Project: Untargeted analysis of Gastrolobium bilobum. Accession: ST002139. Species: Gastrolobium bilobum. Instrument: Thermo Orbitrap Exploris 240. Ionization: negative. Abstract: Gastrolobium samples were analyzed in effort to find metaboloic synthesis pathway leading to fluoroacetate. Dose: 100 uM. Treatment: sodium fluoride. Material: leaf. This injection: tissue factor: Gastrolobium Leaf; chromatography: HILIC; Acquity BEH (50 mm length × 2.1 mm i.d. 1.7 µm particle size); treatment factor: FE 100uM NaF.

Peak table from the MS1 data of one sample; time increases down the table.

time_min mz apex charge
0.21 314.2059 9.1e4 -
0.22 271.1915 1.7e5 1
0.22 449.3237 1.5e5 1
0.22 254.1762 1.5e5 1
0.22 420.2356 1.1e5 -
0.22 199.0976 9.7e4 -
0.22 153.8686 6.2e4 -
0.22 259.1914 6.1e4 -
0.22 165.0227 5.6e4 -
0.22 472.2487 3.8e5 1
0.22 250.0059 1.9e5 -
0.22 455.2587 1.7e5 1
0.22 409.2529 1.6e5 -
0.22 327.2179 1.4e5 1
0.22 285.2436 1.1e5 -
0.22 252.0028 7.0e4 -
0.22 194.9791 5.5e4 -
0.22 329.2335 5.0e5 1
0.22 267.1603 1.3e5 -
0.22 308.1212 1.3e5 -
0.22 270.2073 9.8e4 -
0.22 201.1496 1.3e5 -
0.22 364.1615 8.5e4 -
0.22 392.2294 7.5e4 -
0.22 153.0921 6.0e4 -
0.23 146.9660 6.1e5 -
0.23 257.1759 3.4e5 1
0.23 349.2095 2.2e5 -
0.23 115.0149 1.8e5 -
0.23 159.0663 1.3e5 -
0.23 271.2279 1.2e5 -
0.23 141.0921 1.2e5 -
0.23 207.9186 1.1e5 -
0.23 390.2135 8.9e4 -
0.23 197.9632 8.5e4 -
0.23 343.2132 8.0e4 -
0.23 207.1026 5.7e4 -
0.23 353.2002 5.6e4 -
0.23 274.0934 3.7e5 -
0.23 257.1031 3.0e5 -
0.23 171.1027 2.4e5 -
0.23 366.1996 2.0e5 -
0.23 325.0907 1.9e5 -
0.23 134.8947 1.7e5 -
0.23 306.1196 1.2e5 -
0.23 339.1799 1.2e5 -
0.23 404.1928 1.0e5 -
0.23 213.8796 8.4e4 -
0.23 259.8162 8.2e4 -
0.23 171.8315 7.5e4 -
0.23 233.1031 7.1e4 -
0.23 474.2345 6.9e4 -
0.23 257.2124 5.9e4 -
0.23 256.1555 3.8e5 -
0.23 173.9262 3.3e5 -
0.23 297.1345 1.8e5 -
0.23 169.8340 1.4e5 -
0.23 362.1721 1.2e5 1
0.23 287.2229 6.4e4 -
0.23 385.1141 2.5e5 -
0.23 253.1445 1.7e5 -
0.24 99.0088 1.8e5 -
0.24 359.0987 1.5e5 -
0.24 111.0088 1.3e5 -
0.24 231.9921 1.3e5 -
0.24 85.0295 1.2e5 -
0.24 427.1613 9.0e4 -
0.24 223.0280 9.0e4 -
0.24 403.1607 7.0e4 -
0.24 251.1276 5.9e4 -
0.24 336.9990 6.3e5 1
0.24 222.0247 3.0e5 -
0.24 277.1445 2.6e5 -
0.24 272.9344 2.2e5 -
0.24 383.0024 2.1e5 -
0.24 451.1609 1.5e5 -
0.24 318.9394 1.2e5 -
0.24 239.0147 1.2e5 -
0.24 263.0408 1.2e5 -
0.24 342.1014 9.9e4 -
0.24 310.1638 7.7e4 -
0.24 371.0989 7.1e4 -
0.24 416.1928 7.1e4 -
0.24 301.9371 6.8e4 -
0.24 359.9427 6.1e4 -
0.24 291.9084 6.1e4 -
0.24 162.9029 5.7e5 -
0.24 164.8999 3.6e5 -
0.24 167.0020 3.3e5 -
0.24 336.9194 1.7e5 -
0.24 159.1027 1.6e5 -
0.24 305.1719 1.4e5 -
0.24 167.8366 1.1e5 -
0.24 345.0828 8.1e4 -
0.24 333.1191 7.8e4 -
0.24 162.0197 5.7e4 -
0.24 323.1827 1.9e5 -
0.24 272.1867 1.5e5 -
0.24 350.1443 9.4e4 -
0.24 227.0551 8.9e4 -
0.24 503.2500 7.7e4 -
0.24 296.1635 7.5e4 -
0.24 353.2159 7.4e4 -
0.25 255.8222 2.4e5 -
0.25 328.0622 1.1e5 -
0.25 153.0194 6.3e4 -
0.25 336.0385 5.7e4 -
0.25 227.0925 5.4e5 1
0.25 171.0663 4.1e5 -
0.25 273.0435 3.6e5 -
0.25 224.8035 3.4e5 -
0.25 330.0413 2.8e5 1
0.25 257.8192 2.5e5 -
0.25 226.8012 2.4e5 -
0.25 199.8050 2.4e5 -
0.25 316.7392 2.3e5 -
0.25 345.1919 2.0e5 -
0.25 291.1562 1.3e5 -
0.25 319.0486 1.2e5 -
0.25 206.8524 9.0e4 -
0.25 228.7988 5.5e4 -
0.25 329.2334 5.0e5 1
0.25 197.8079 4.7e5 -
0.25 195.8109 4.2e5 -
0.25 227.1290 4.1e5 -
0.25 241.1059 4.0e5 1
0.25 127.1129 3.9e5 -
0.25 297.1704 2.5e5 -
0.25 314.0465 2.3e5 -
0.25 369.2260 2.3e5 -
0.25 258.0958 2.3e5 -
0.25 410.1618 1.9e5 -
0.25 286.0512 1.5e5 -
0.25 257.0796 1.5e5 -
0.25 272.9990 1.2e5 -
0.25 322.1078 1.0e5 -
0.25 432.2793 9.9e4 -
0.25 447.1687 8.5e4 -
0.25 231.0770 8.0e4 -
0.25 222.8300 7.1e4 -
0.25 299.9805 6.1e4 -
0.25 254.0462 6.1e4 -
0.25 224.8268 5.7e4 -
0.25 409.2234 5.7e4 -
0.25 445.2080 3.0e5 -
0.25 329.1971 3.0e5 1
0.25 273.1706 2.6e5 -
0.25 213.9639 1.8e5 -
0.25 406.2083 1.7e5 -
0.25 168.9635 1.5e5 -
0.25 240.1607 1.2e5 -
0.25 259.1121 1.1e5 -
0.25 179.0715 9.3e4 -
0.25 234.1096 9.0e4 -
0.25 365.1947 7.5e4 -
0.25 201.8022 6.7e4 -
0.25 358.0363 5.9e4 -
0.25 195.0133 5.5e4 -
0.26 297.1531 5.8e5 1
0.26 256.1126 5.2e5 -
0.26 93.0079 4.6e5 -
0.26 189.0768 3.9e5 -
0.26 251.0156 3.7e5 -
0.26 196.9761 2.9e5 -
0.26 271.1119 2.6e5 -
0.26 301.1658 1.9e5 -
0.26 283.1104 1.7e5 -
0.26 364.1617 1.3e5 -
0.26 239.1289 9.6e4 -
0.26 348.0572 8.3e4 -
0.26 285.1345 8.3e4 -
0.26 353.1605 7.9e4 -
0.26 281.1416 7.3e4 -
0.26 225.1133 5.8e5 1
0.26 361.2233 4.6e5 1
0.26 214.1449 3.6e5 -
0.26 385.0753 2.0e5 -
0.26 339.1449 1.7e5 -
0.26 359.0904 1.6e5 -
0.26 68.9958 1.3e5 -
0.26 177.0404 9.7e4 -
0.26 226.1449 6.7e4 -
0.26 307.0591 6.2e5 1
0.26 281.0733 3.8e5 -
0.26 397.1845 3.7e5 -
0.26 459.1873 2.7e5 -
0.26 376.1765 2.6e5 -
0.26 272.0753 2.5e5 -
0.26 179.0349 2.5e5 -
0.26 361.1142 1.8e5 -
0.26 270.0201 1.7e5 -
0.26 275.1501 1.6e5 -
0.26 283.0703 1.5e5 -
0.26 213.1133 1.4e5 -
0.26 371.1713 1.2e5 -
0.26 125.0971 1.2e5 -
0.26 305.2156 1.0e5 -
0.26 328.0255 1.0e5 -
0.26 288.0494 9.9e4 -
0.26 317.0878 8.7e4 -
0.26 174.0171 8.6e4 -
0.26 211.1087 8.5e4 -
0.26 211.0612 7.7e4 -
0.26 325.1294 5.4e5 1
0.26 358.0781 4.7e5 -
0.26 199.0975 3.9e5 -
0.26 429.1217 2.6e5 -
0.26 327.2178 2.5e5 -
0.26 277.1842 2.4e5 -
0.26 163.0249 2.3e5 -
0.26 257.1396 2.0e5 -
0.26 291.2001 1.9e5 -
0.26 243.1237 1.8e5 -
0.26 390.2136 1.7e5 -
0.26 304.0126 1.6e5 -
0.26 143.1077 1.5e5 -
0.26 165.0192 1.3e5 -
0.26 213.0769 7.8e4 -
0.26 253.1082 7.3e4 -
0.26 327.1450 7.0e4 -
0.26 154.9986 6.7e4 -
0.26 243.0876 6.3e4 -
0.27 314.0130 6.8e5 1
0.27 438.1770 4.2e5 -
0.27 117.0193 3.7e5 -
0.27 137.0244 2.4e5 -
0.27 169.0143 2.2e5 -
0.27 374.1453 2.0e5 -
0.27 257.0249 1.3e5 -
0.27 241.1445 1.2e5 -
0.27 229.1081 1.2e5 -
0.27 299.1866 1.1e5 -
0.27 297.0980 1.0e5 -
0.27 501.2319 8.1e4 -
0.27 227.0594 7.6e4 -
0.27 111.0088 6.5e4 -
0.27 183.0663 6.2e4 -
0.27 186.1136 5.2e5 -
0.27 159.0663 4.6e5 -
0.27 211.1339 3.5e5 -
0.27 291.1050 2.7e5 -
0.27 338.1571 2.4e5 -
0.27 333.0439 1.9e5 -
0.27 369.1212 1.9e5 -
0.27 360.0938 1.7e5 -
0.27 238.0734 1.7e5 -
0.27 271.1552 1.6e5 -
0.27 283.0823 1.4e5 -
0.27 115.0037 1.4e5 -
0.27 129.0921 1.3e5 -
0.27 197.0819 1.2e5 -
0.27 364.0100 1.2e5 -
0.27 72.9931 1.1e5 -
0.27 321.1670 9.4e4 -
0.27 293.1021 8.6e4 -
0.27 199.0613 7.0e4 -
0.27 294.0471 4.2e5 -
0.27 227.0925 4.1e5 -
0.27 236.0387 3.6e5 -
0.27 365.1386 3.0e5 -
0.27 269.1312 2.8e5 -
0.27 355.1100 2.2e5 -
0.27 400.2271 1.1e5 -
0.27 145.0870 1.0e5 -
0.27 207.0511 9.1e4 -
0.27 381.1932 7.7e4 -
0.27 399.1331 3.2e5 -
0.27 199.0070 7.3e4 -
0.27 345.9823 6.7e4 -
0.28 313.0996 4.8e5 -
0.28 471.2205 3.9e5 -
0.28 279.0107 3.5e5 -
0.28 278.0681 2.3e5 -
0.28 243.0091 2.2e5 -
0.28 254.0153 2.1e5 -
0.28 205.0353 1.8e5 -
0.28 142.9986 1.4e5 -
0.28 195.9059 1.3e5 -
0.28 379.1612 1.2e5 -
0.28 152.0353 1.1e5 -
0.28 157.8719 9.6e4 -
0.28 251.0410 9.3e4 -
0.28 366.8572 9.1e4 -
0.28 435.1877 6.9e4 -
0.28 134.8652 6.9e5 -
0.28 239.0675 3.9e5 -
0.28 391.1159 3.8e5 -
0.28 212.8847 3.8e5 -
0.28 375.0213 2.4e5 -
0.28 245.8948 2.1e5 -
0.28 239.9037 1.8e5 -
0.28 155.8741 1.8e5 -
0.28 315.0965 1.7e5 -
0.28 474.9174 1.7e5 -
0.28 188.8947 1.3e5 -
0.28 261.0780 1.3e5 -
0.28 360.0394 1.2e5 -
0.28 213.9167 1.0e5 -
0.28 264.0361 8.2e4 -
0.28 159.8868 7.7e4 -
0.28 242.8987 7.6e4 -
0.28 146.9234 7.5e4 -
0.28 170.8842 6.3e4 -
0.28 138.8602 5.9e4 -
0.28 243.8991 4.3e5 -
0.28 136.8631 3.8e5 -
0.28 224.9088 2.9e5 -
0.28 361.0843 2.2e5 -
0.28 141.8681 2.0e5 -
0.28 168.8871 1.9e5 -
0.28 240.9022 1.5e5 -
0.28 189.9315 1.4e5 -
0.28 339.0206 1.4e5 -
0.28 143.8652 1.2e5 -
0.28 576.3026 9.6e4 -
0.28 386.8411 7.9e4 -
0.28 299.0538 7.7e4 -
0.28 158.8467 5.6e4 -
0.28 191.8551 5.7e5 -
0.28 185.8657 3.0e5 -
0.28 559.3121 1.4e5 1
0.28 339.8383 1.3e5 -
0.28 377.0703 1.1e5 -
0.28 213.8834 1.0e5 -
0.28 159.8787 7.7e4 -
0.28 207.0775 7.7e4 -
0.28 265.8773 7.4e4 -
0.28 256.0860 7.4e4 -
0.28 166.8332 5.7e4 -
0.29 84.9512 4.1e5 -
0.29 164.8361 2.8e5 -
0.29 197.8898 2.2e5 -
0.29 258.9159 1.6e5 -
0.29 347.0385 1.0e5 -
0.29 256.9706 8.2e4 -
0.29 204.0029 7.7e4 -
0.29 210.8673 7.0e4 -
0.29 167.9317 4.6e5 -
0.29 169.9288 1.6e5 -
0.29 100.9335 1.4e5 -
0.29 346.0176 8.4e4 -
0.29 336.8589 8.0e4 -
0.29 325.0517 7.8e4 -
0.29 216.0878 7.2e4 -
0.29 170.8709 6.6e4 -
0.29 145.9498 1.1e5 -
0.29 165.0226 9.0e4 -
0.29 275.9060 8.2e4 -
0.30 71.0138 1.3e5 -
0.30 180.8997 1.3e5 -
0.30 199.9813 1.3e5 -
0.30 162.0422 1.0e5 -
0.30 175.9812 7.5e4 -
0.30 294.0467 6.6e4 -
0.30 237.0769 7.2e4 -
0.30 280.0310 7.0e4 -
0.30 129.9363 1.4e5 -
0.30 320.1002 8.4e4 -
0.31 177.9031 5.7e4 -
0.31 335.8910 5.5e4 -
0.31 394.0563 1.6e5 -
0.31 256.0409 1.0e5 -
0.31 115.9207 9.2e4 -
0.31 136.8917 7.1e4 -
0.31 171.9469 9.4e4 -
0.31 119.9470 7.7e4 -
0.31 134.8946 2.0e5 -
0.31 289.1040 1.5e5 -
0.32 184.0615 3.0e5 1
0.32 188.1009 8.5e4 -
0.32 287.0229 7.7e4 -
0.32 145.9236 2.2e5 -
0.32 197.9632 1.2e5 -
0.32 99.9258 9.3e4 -
0.32 338.0730 9.0e4 -
0.32 101.9414 6.3e4 -
0.32 219.0510 1.3e5 -
0.32 98.9392 9.2e4 -
0.32 142.9290 8.8e4 -
0.32 282.0845 8.1e4 -
0.32 237.0894 6.1e4 -
0.32 373.1140 5.6e4 -
0.33 173.9262 4.2e5 -
0.33 101.9338 1.9e5 -
0.33 237.0615 1.8e5 -
0.33 254.0519 1.3e5 -
0.33 325.0486 1.1e5 -
0.33 299.9191 1.1e5 -
0.33 297.1377 6.8e4 -
0.33 232.9313 6.0e5 1
0.33 352.0675 2.0e5 -
0.33 233.9296 1.9e5 -
0.33 227.0329 1.5e5 -
0.33 273.8911 8.0e4 -
0.33 283.9867 7.7e4 -
0.33 118.9242 7.5e4 -
0.33 236.0412 7.5e4 -
0.33 102.9320 6.0e4 -
0.33 229.0297 6.0e4 -
0.33 289.0718 5.0e5 1
